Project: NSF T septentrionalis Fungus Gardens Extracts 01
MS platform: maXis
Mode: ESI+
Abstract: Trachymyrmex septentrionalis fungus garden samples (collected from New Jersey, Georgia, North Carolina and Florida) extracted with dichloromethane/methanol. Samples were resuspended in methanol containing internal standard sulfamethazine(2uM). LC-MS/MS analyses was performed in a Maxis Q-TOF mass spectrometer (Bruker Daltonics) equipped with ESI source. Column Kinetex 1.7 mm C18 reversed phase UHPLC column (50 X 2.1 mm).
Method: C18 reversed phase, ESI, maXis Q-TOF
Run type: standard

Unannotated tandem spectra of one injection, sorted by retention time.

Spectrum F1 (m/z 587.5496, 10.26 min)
strong (>30%): 587.5444
medium (5-30%): 233.1530 282.2791 283.2690 293.0370 297.2759 301.1903 347.0482 446.4658 488.3285

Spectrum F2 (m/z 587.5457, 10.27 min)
strong (>30%): 587.5486
medium (5-30%): 260.1694 283.2621 295.2775 306.2820 365.0257 449.2177 475.0466 485.3483 550.4648

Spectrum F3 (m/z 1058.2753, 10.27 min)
strong (>30%): 299.0659 301.0589 355.0670 356.0688 359.0264 371.0974 372.0975 429.0873 563.0778
medium (5-30%): 373.0917

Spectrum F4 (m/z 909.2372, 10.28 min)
strong (>30%): 285.0089 355.0710 356.0693 357.0709 371.0982
medium (5-30%): 188.9879 227.0388 267.0024 372.1137 516.3170

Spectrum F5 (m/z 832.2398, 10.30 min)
strong (>30%): 299.0623 355.0710 356.0774
medium (5-30%): 239.0953 281.0486 285.0119 357.0677 359.0249 360.0280 415.0370

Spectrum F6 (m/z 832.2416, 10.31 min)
strong (>30%): 299.0620 355.0720 356.0693 415.0400
medium (5-30%): 225.0402 239.0998 300.0602 357.0690 359.0345 429.0884

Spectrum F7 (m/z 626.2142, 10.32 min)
strong (>30%): 225.0406 285.0071 299.0617 355.0703 356.0709 359.0279
medium (5-30%): 223.0641 281.0528 300.0654 357.0590

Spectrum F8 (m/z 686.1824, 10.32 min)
strong (>30%): 299.0603 355.0681
medium (5-30%): 223.0634 268.9746 281.0503 285.0122 297.0827 359.0283 575.5056 590.5262

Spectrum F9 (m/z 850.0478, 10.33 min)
strong (>30%): 355.0718 808.0043 809.0093
medium (5-30%): 220.1725 225.0431 245.0473 359.0311 429.0901 578.5243 810.0097

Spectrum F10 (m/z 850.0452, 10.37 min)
strong (>30%): 808.0035
medium (5-30%): 287.0214 309.2744 355.0698 359.0257 371.0918 375.0945 809.0045 809.9979 847.6443

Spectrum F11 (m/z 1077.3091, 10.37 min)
strong (>30%): 299.0613 355.0698 356.0700 357.0701 371.1022 429.0869
medium (5-30%): 359.0280 360.0290 372.0977 431.0871

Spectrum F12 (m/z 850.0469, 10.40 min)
strong (>30%): 807.9999
medium (5-30%): 272.0035 297.0872 297.2184 341.0273 355.0666 356.0742 359.0378 622.2385 809.0033

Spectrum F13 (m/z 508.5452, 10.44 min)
strong (>30%): 508.5442
medium (5-30%): 215.0538 246.0452 254.2480 255.2103 271.1257 362.7978 376.3591 394.3453 401.0931

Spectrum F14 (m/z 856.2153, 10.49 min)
strong (>30%): 299.0616 301.0586 355.0701 356.0714 357.0681 358.0690 361.0270 373.0972 431.0886 856.2091

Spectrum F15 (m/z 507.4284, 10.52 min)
strong (>30%): 244.9990 282.2276 342.3092 363.7978 408.7888 424.7957 426.7944 466.5569 493.3164 505.3175

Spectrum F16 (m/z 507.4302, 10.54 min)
strong (>30%): 226.1063 254.2481 282.2805 377.2031 379.7946 406.2216 408.7940 409.7762 426.7904 505.3525

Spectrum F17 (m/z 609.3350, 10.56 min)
strong (>30%): 609.3364
medium (5-30%): 227.0589 279.2778 309.3219 310.3167 311.3279 338.0313 364.1587 420.0030 607.3327

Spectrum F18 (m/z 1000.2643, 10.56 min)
strong (>30%): 299.0623 355.0641 356.0678 371.0992 373.0832 429.0848
medium (5-30%): 223.0636 359.0362 431.0981 505.1077

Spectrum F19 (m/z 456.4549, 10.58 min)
strong (>30%): 456.4564
medium (5-30%): 214.0177 334.7509
weak (<5%): 454.9403

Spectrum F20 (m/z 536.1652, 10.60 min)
strong (>30%): 281.0493 282.2774 299.0616
medium (5-30%): 239.0971 283.0452 300.0716 341.0194 359.0336 415.0365 416.0355

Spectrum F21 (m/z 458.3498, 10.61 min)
strong (>30%): 456.4612
medium (5-30%): 206.1902 207.1933 242.1221 366.0178 439.0810 440.4246

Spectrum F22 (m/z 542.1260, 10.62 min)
strong (>30%): 300.0627 301.0610 542.1216
medium (5-30%): 283.0471 299.0644 302.0636 344.9820 347.9778 362.0281 418.0337

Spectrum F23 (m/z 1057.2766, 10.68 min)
strong (>30%): 355.0704 356.0681 357.0681 359.0279 371.0987 429.0900 445.1260
medium (5-30%): 223.0707 224.0597 372.1044

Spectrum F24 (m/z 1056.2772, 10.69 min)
strong (>30%): 355.0705 371.1014 372.1052
medium (5-30%): 285.0084 356.0721 357.0659 359.0370 429.0927 430.0822 431.0809

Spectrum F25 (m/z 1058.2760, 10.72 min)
strong (>30%): 355.0709 371.0986 429.0919
medium (5-30%): 268.9795 285.0124 299.0587 356.0822 359.0325 372.1048 373.0865

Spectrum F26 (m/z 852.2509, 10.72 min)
strong (>30%): 355.0699 807.9990
medium (5-30%): 299.0675 356.0752 357.0861 359.0304 362.0262 510.3602 808.9870 809.0197

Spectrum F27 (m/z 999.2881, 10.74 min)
strong (>30%): 355.0675 356.0769 357.0660 429.0853
medium (5-30%): 225.0404 299.0578 301.0588 362.0265 430.0901 503.1022

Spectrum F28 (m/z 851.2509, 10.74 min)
strong (>30%): 807.9987
medium (5-30%): 224.0675 299.0625 355.0750 356.0706 359.0260 577.4994 742.4996 808.9941 810.0208

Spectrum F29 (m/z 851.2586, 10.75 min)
strong (>30%): 299.0598 355.0677 808.0057
medium (5-30%): 239.0935 285.0143 357.0728 359.0391 429.0870 430.0868 809.0104

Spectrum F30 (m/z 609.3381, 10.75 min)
strong (>30%): 609.3422
medium (5-30%): 199.0589 264.1633 323.3054 342.3259 356.0683 362.9714 396.1338 416.1319 531.2441

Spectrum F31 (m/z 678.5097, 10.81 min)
strong (>30%): 495.2702 563.5036 607.3824
medium (5-30%): 310.9929 322.3184 429.2793 549.4053 550.3195 663.4536 675.4203

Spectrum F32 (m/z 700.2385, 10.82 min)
strong (>30%): 223.0618 299.0607 355.0717 359.0285
medium (5-30%): 285.0120 300.0607 341.0257 356.0680 357.0732 429.0847

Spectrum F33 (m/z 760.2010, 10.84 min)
strong (>30%): 299.0633 300.0577 355.0691 356.0673
medium (5-30%): 223.0648 225.0414 281.0502 360.0401 371.1004 430.0999

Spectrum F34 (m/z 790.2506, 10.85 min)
strong (>30%): 237.0815 299.0636 300.0626 355.0667 356.0735 359.0268 429.1037
medium (5-30%): 227.0168 285.0057 430.0993

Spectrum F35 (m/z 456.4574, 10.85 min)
strong (>30%): 456.4600
medium (5-30%): 233.1448 372.9406 395.1594 439.3701

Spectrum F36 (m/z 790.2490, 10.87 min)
strong (>30%): 237.0782 299.0632 355.0719 359.0273 360.0337
medium (5-30%): 281.0501 356.0639 372.1045 429.0920 431.0876

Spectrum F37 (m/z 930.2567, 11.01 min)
strong (>30%): 299.0635 355.0697 356.0701 357.0686 359.0294 360.0278
medium (5-30%): 358.0690 361.0281 373.0968 431.0898

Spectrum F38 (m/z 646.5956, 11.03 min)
strong (>30%): 283.2634
medium (5-30%): 219.1931 265.2764 281.2404 311.2916 389.2784 407.2043 409.0042 441.0691 545.3585

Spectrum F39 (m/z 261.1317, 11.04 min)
strong (>30%): 184.1011 261.1299
medium (5-30%): 184.1378 203.1821 234.0750 235.0788

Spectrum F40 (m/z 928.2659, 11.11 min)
strong (>30%): 299.0582 355.0715 359.0310 416.0399 429.0866
medium (5-30%): 283.0487 356.0737 357.0645 432.0880 433.0901

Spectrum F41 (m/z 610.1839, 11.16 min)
strong (>30%): 285.0053 355.0681 356.0643
medium (5-30%): 239.0954 266.9986 268.9838 299.0629 300.0588 344.9846 415.0379

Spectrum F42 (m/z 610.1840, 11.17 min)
strong (>30%): 239.0955 285.0111 299.0624 355.0698 356.0698
medium (5-30%): 266.9985 281.0512 357.0677 400.9856 418.9961

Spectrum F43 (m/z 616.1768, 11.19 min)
strong (>30%): 239.0986 241.0930 285.0109 287.0061 301.0572 356.0658 357.0675 358.0712 359.0659 421.9923

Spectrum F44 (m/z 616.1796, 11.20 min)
strong (>30%): 241.0947 287.0082 301.0598 356.0726 357.0675 358.0670
medium (5-30%): 239.0961 286.0118 359.0658 421.9966

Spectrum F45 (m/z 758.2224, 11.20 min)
strong (>30%): 239.0933 299.0610 300.0669 341.0203 355.0718 359.0301 415.0353
medium (5-30%): 281.0527 301.0615 429.0862

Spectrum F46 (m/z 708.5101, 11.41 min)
strong (>30%): 495.2623 551.3265 552.3321 607.3919 608.3868 663.4535
medium (5-30%): 355.0696 589.5223 608.4271 609.3885

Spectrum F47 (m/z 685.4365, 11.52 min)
strong (>30%): 685.4408
medium (5-30%): 226.0453 411.0352 439.2208 475.0010 497.2679 553.3312 563.5070 608.3815 647.5089

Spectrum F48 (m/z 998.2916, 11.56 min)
strong (>30%): 355.0702 356.0725 359.0307 371.1009 429.0877
medium (5-30%): 299.0608 357.0653 361.0257 372.0996 430.0900

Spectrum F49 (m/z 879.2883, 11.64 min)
strong (>30%): 237.0764 311.0979
medium (5-30%): 238.0703 239.0713 533.3251 551.5011 578.9959 608.9810 789.5134 811.9637

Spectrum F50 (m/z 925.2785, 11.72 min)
strong (>30%): 922.0101 923.0153
medium (5-30%): 221.0854 299.0608 355.0748 356.0740 357.0785 359.0255 360.0313 372.0983

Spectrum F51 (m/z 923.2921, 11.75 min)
strong (>30%): 355.0681 357.0684 371.1053
medium (5-30%): 299.0597 356.0697 359.0284 360.0303 361.0269 429.0829 430.0977

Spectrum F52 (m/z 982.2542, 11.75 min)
strong (>30%): 285.0114 299.0636 355.0736 356.0783 371.1048 373.0962 429.0900
medium (5-30%): 358.0851 359.0255 445.1210

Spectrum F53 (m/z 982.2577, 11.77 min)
strong (>30%): 299.0630 355.0688 371.1022 429.0892
medium (5-30%): 223.0722 356.0709 357.0696 359.0343 430.0877 431.0872

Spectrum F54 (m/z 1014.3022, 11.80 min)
strong (>30%): 237.0747 299.0617 341.0134 355.0733 359.0303 371.1061 373.0847 429.0919
medium (5-30%): 300.0653 361.0176

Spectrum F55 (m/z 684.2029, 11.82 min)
strong (>30%): 225.0429 239.0956 341.0186 355.0717 359.0288 360.0273
medium (5-30%): 285.0066 299.0612 361.0277 429.0879

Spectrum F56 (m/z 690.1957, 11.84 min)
strong (>30%): 343.0167 356.0717 357.0689 359.0273 360.0294 361.0264 362.0248
medium (5-30%): 225.0454 239.0968 301.0622

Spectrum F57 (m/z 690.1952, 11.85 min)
strong (>30%): 240.0976 343.0162 357.0674 358.0694 359.0276 360.0288 361.0271 362.0252 363.0232 431.0862

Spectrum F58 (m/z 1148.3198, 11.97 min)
strong (>30%): 299.0605 355.0657 359.0235 371.1028 372.0958 373.0969 429.0931
medium (5-30%): 223.0628 356.0735 416.0267

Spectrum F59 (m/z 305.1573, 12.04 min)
strong (>30%): 305.1556
medium (5-30%): 193.8786 248.1616 248.2486 283.0332 303.1510

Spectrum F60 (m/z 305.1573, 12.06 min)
strong (>30%): 305.1575
medium (5-30%): 202.8762 203.8705 212.8703 234.9085 287.0450 303.1402
weak (<5%): 259.0578
